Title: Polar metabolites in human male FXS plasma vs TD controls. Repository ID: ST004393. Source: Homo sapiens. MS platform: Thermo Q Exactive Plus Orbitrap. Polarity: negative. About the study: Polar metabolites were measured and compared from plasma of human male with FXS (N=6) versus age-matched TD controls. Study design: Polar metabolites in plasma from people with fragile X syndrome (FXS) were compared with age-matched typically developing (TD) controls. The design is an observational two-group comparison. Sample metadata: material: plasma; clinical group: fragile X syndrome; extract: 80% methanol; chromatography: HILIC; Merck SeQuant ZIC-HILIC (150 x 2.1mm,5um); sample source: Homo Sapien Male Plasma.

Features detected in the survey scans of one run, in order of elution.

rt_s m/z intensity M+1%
633 243.100 1.5e5 -
633 240.089 1.2e5 -
633 188.093 1.1e5 -
633 190.061 9.8e4 -
633 251.105 8.6e4 -
633 215.056 7.6e4 -
633 234.932 7.2e4 -
633 139.039 6.5e4 -
633 343.995 3.3e5 12
635 286.912 4.6e5 -
635 288.909 2.1e5 -
635 201.135 7.5e4 -
635 94.950 7.4e4 -
636 205.035 2.4e5 -
636 236.023 9.4e4 -
636 220.101 6.5e4 -
637 96.959 4.3e5 -
639 133.051 4.5e5 -
639 135.030 1.0e5 -
639 162.077 9.8e4 -
639 149.035 6.8e4 -
639 124.006 6.4e4 -
641 288.950 2.1e5 -
642 107.035 5.9e5 -
642 78.965 3.2e5 -
642 78.973 7.7e4 -
642 175.953 7.5e4 -
642 185.154 6.6e4 -
642 418.908 7.7e4 18
643 78.958 3.8e5 -
643 133.050 2.9e5 -
643 256.991 2.2e5 -
643 139.006 1.9e5 -
643 259.013 1.4e5 -
643 411.090 1.0e5 -
643 262.953 9.5e4 -
643 485.134 7.9e4 -
644 484.880 3.8e5 28
644 340.931 1.3e5 12
644 562.858 1.1e5 33
644 238.128 9.7e4 -
645 135.944 6.6e5 -
645 174.946 3.3e5 -
645 137.939 2.9e5 -
645 165.039 2.4e5 -
645 252.924 2.4e5 -
645 234.913 2.3e5 -
645 312.892 1.1e5 -
645 248.080 9.2e4 -
645 499.150 8.1e4 -
645 144.066 7.6e4 -
645 330.902 7.1e4 -
645 351.057 2.0e5 15
646 305.063 5.0e5 10
646 426.880 1.4e5 20
646 271.925 1.2e5 -
646 272.922 1.2e5 -
646 260.873 8.2e4 -
646 136.939 6.4e4 -
646 348.903 6.1e5 17
646 330.892 3.9e5 14
646 408.869 7.5e4 24
648 79.956 3.1e5 -
648 94.992 2.3e5 -
648 96.989 2.2e5 -
648 134.016 9.4e4 -
648 218.944 6.3e4 -
648 254.911 4.7e5 -
648 335.073 1.0e5 -
649 108.019 5.5e5 -
649 253.914 5.1e5 21
649 189.077 4.9e5 -
649 124.050 4.1e5 -
649 125.034 3.8e5 -
649 172.062 3.8e5 -
649 149.046 3.4e5 -
649 146.035 3.1e5 -
649 135.030 2.5e5 -
649 138.066 2.2e5 -
649 123.019 2.2e5 -
649 138.030 2.2e5 -
649 152.045 2.1e5 -
649 120.019 1.9e5 -
649 134.071 1.8e5 -
649 150.030 1.7e5 -
649 191.057 1.7e5 -
649 166.061 1.7e5 -
649 160.062 1.7e5 -
649 156.056 1.5e5 -
649 140.045 1.4e5 -
649 205.072 1.4e5 -
649 176.046 1.3e5 -
649 218.905 1.2e5 -
649 155.035 9.3e4 -
649 238.891 9.1e4 -
649 96.044 8.1e4 -
649 403.030 8.1e4 -
649 153.066 7.3e4 -
649 138.055 7.1e4 -
649 291.084 2.5e5 10
